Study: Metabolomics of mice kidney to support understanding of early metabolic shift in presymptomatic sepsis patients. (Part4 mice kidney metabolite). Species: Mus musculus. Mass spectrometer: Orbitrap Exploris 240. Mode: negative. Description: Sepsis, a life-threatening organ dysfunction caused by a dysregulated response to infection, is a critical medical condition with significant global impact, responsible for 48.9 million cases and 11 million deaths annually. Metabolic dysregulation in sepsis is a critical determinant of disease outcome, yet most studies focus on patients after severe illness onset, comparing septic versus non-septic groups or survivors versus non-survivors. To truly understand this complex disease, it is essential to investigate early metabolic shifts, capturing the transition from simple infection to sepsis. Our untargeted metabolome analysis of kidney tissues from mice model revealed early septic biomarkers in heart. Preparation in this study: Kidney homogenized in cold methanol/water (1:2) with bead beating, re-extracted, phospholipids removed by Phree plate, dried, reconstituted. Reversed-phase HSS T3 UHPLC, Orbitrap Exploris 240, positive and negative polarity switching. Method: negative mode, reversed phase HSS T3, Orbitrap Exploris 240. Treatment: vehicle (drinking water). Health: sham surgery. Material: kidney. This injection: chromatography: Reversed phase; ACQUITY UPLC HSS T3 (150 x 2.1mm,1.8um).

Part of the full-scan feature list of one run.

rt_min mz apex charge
1.40 313.953 6.7e4 -
1.40 112.040 6.7e4 -
1.41 261.073 3.5e5 -
1.41 263.002 3.2e5 -
1.41 184.986 2.5e5 -
1.41 166.975 8.7e4 -
1.41 186.983 7.4e4 -
1.42 164.836 2.1e5 -
1.42 339.838 8.4e4 1
1.42 126.881 6.4e4 -
1.42 259.023 5.9e4 -
1.44 225.897 4.3e5 -
1.44 125.873 4.2e5 -
1.44 197.808 4.1e5 -
1.44 237.934 3.9e5 -
1.44 195.811 3.0e5 -
1.44 217.866 2.8e5 -
1.44 205.840 2.2e5 -
1.44 207.837 2.2e5 -
1.44 255.822 1.9e5 -
1.44 199.805 1.9e5 -
1.44 257.819 1.8e5 -
1.44 219.845 1.5e5 -
1.44 227.895 1.5e5 -
1.44 247.963 1.5e5 -
1.44 75.009 1.2e5 -
1.44 170.833 1.1e5 -
1.44 197.902 1.0e5 -
1.44 221.843 9.4e4 -
1.44 343.995 9.0e4 -
1.44 183.848 8.5e4 -
1.44 163.847 8.4e4 -
1.44 161.850 8.3e4 -
1.44 219.863 7.4e4 -
1.44 209.834 7.3e4 -
1.44 168.836 7.1e4 -
1.44 187.861 6.8e4 -
1.44 172.830 6.2e4 -
1.44 347.911 6.1e4 -
1.44 213.017 6.0e4 -
1.45 215.869 3.8e5 -
1.45 233.078 3.6e5 1
1.45 127.870 2.7e5 -
1.45 287.052 1.2e5 -
1.45 111.020 6.7e4 -
1.46 185.057 8.8e4 -
1.46 133.992 8.5e4 -
1.47 220.083 3.1e5 -
1.47 283.078 2.7e5 -
1.47 219.099 2.5e5 -
1.47 380.168 2.5e5 -
1.47 203.067 2.4e5 -
1.47 160.062 2.1e5 -
1.47 119.035 1.9e5 -
1.47 417.917 1.8e5 1
1.47 266.088 1.4e5 -
1.47 406.112 1.1e5 -
1.47 267.994 9.5e4 -
1.47 329.044 8.3e4 -
1.47 384.072 7.5e4 -
1.47 249.957 7.4e4 -
1.48 370.047 3.8e5 -
1.48 259.986 2.0e5 -
1.48 324.094 1.3e5 -
1.48 308.971 9.5e4 -
1.48 103.004 9.2e4 -
1.49 237.062 1.1e5 -
1.49 317.020 7.0e4 -
1.50 187.019 1.7e5 -
1.50 263.038 1.2e5 -
1.50 131.035 1.1e5 -
1.50 219.009 8.6e4 -
1.50 289.973 7.9e4 -
1.50 267.908 6.5e4 -
1.52 247.962 4.7e5 1
1.52 277.904 2.4e5 -
1.52 260.940 2.1e5 -
1.52 178.880 2.0e5 -
1.52 309.887 1.9e5 -
1.52 271.915 1.6e5 -
1.52 183.879 1.5e5 -
1.52 218.817 1.1e5 -
1.52 231.968 9.9e4 -
1.52 220.814 9.8e4 -
1.52 185.876 9.4e4 -
1.52 344.947 9.3e4 -
1.52 352.010 8.8e4 -
1.52 235.938 6.9e4 -
1.52 346.944 6.6e4 -
1.52 351.926 6.0e4 -
1.53 157.872 4.8e5 -
1.53 127.870 4.2e5 -
1.53 207.837 3.2e5 -
1.53 205.840 3.1e5 -
1.53 197.808 2.6e5 -
1.53 183.848 2.4e5 -
1.53 195.811 2.0e5 -
1.53 185.845 1.4e5 -
1.53 238.875 1.3e5 -
1.53 219.845 1.3e5 -
